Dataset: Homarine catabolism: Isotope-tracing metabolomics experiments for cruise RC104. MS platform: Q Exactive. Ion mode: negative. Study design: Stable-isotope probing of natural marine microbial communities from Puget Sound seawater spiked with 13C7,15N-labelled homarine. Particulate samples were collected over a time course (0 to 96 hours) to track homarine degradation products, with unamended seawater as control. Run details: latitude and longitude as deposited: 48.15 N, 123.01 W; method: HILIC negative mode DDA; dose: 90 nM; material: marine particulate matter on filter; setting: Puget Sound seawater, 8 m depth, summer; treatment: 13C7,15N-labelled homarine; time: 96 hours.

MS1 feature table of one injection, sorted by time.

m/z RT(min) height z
76.987 22.05 9.1e4 -
143.045 22.05 2.2e4 -
112.003 22.05 1.7e4 -
314.881 22.05 1.6e4 -
208.949 22.07 3.2e4 -
61.010 22.07 1.4e4 -
221.067 22.07 1.4e4 -
238.948 22.09 2.9e4 -
61.036 22.11 5.1e4 -
123.038 22.11 1.7e4 -
132.038 22.14 1.4e4 -
61.017 22.15 5.2e4 -
146.024 22.15 2.2e4 -
194.056 22.15 1.5e4 -
235.121 22.15 1.5e4 -
163.050 22.15 1.4e4 -
123.901 22.17 1.5e4 -
83.032 22.17 1.4e4 -
76.997 22.17 1.3e4 -
121.028 22.20 3.7e4 -
194.969 22.20 2.0e4 -
92.966 22.20 1.8e4 -
232.964 22.20 1.5e4 -
199.170 22.20 1.4e4 -
139.061 22.22 1.5e4 -
160.070 22.22 1.5e4 -
271.900 22.24 2.0e4 -
232.924 22.24 1.9e4 -
274.922 22.24 1.6e4 -
123.066 22.26 1.5e4 -
218.104 22.26 1.5e4 -
273.925 22.26 1.4e4 -
164.045 22.29 7.7e4 -
61.115 22.29 7.5e4 -
61.036 22.29 2.6e4 -
241.084 22.29 1.6e4 -
230.954 22.29 1.5e4 -
124.039 22.29 1.4e4 -
156.938 22.29 1.3e4 -
166.951 22.31 1.5e4 -
61.115 22.35 6.8e4 -
93.000 22.35 1.3e4 -
211.279 22.37 3.9e4 -
152.082 22.37 1.9e4 -
250.963 22.37 1.4e4 -
167.045 22.40 1.8e4 -
151.069 22.42 1.4e4 -
250.922 22.42 1.4e4 -
172.070 22.42 1.3e4 -
211.279 22.48 3.7e4 -
300.924 22.48 2.0e4 -
206.068 22.50 1.4e4 -
133.031 22.52 2.6e4 -
196.062 22.57 2.1e4 -
61.017 22.59 9.8e4 -
271.900 22.61 1.8e4 -
157.010 22.61 1.7e4 -
212.123 22.61 1.4e4 -
126.066 22.61 1.3e4 -
220.944 22.64 1.9e4 -
262.901 22.64 1.5e4 -
158.054 22.64 1.4e4 -
108.027 22.64 1.3e4 -
106.047 22.66 1.6e4 -
134.046 22.68 2.0e4 -
211.073 22.68 1.4e4 -
212.133 22.70 2.8e4 -
274.922 22.70 1.5e4 -
230.954 22.74 2.3e4 -
200.093 22.74 2.3e4 -
237.089 22.74 1.8e4 -
119.043 22.74 1.4e4 -
146.096 22.74 1.4e4 -
264.412 22.76 2.2e4 -
61.026 22.76 1.9e4 -
191.975 22.78 6.8e4 -
157.010 22.78 1.5e4 -
242.921 22.78 1.5e4 -
214.080 22.81 1.1e5 -
283.264 22.85 5.5e4 -
311.896 22.85 1.4e4 -
118.008 22.87 3.4e4 -
195.947 22.87 1.5e4 -
116.019 22.89 2.6e4 -
61.003 22.89 1.8e4 -
229.915 22.89 1.5e4 -
108.008 22.89 1.4e4 -
264.910 22.91 2.0e4 -
250.963 22.91 1.5e4 -
61.115 22.93 1.1e5 -
208.949 22.93 3.7e4 -
212.236 22.93 3.0e4 -
242.933 22.93 1.5e4 -
80.024 22.93 1.4e4 -
123.690 22.93 1.4e4 -
99.007 22.93 1.4e4 -
157.011 22.96 1.9e4 -
136.939 22.96 1.6e4 -
251.422 22.96 1.3e4 -
189.077 22.98 9.2e4 -
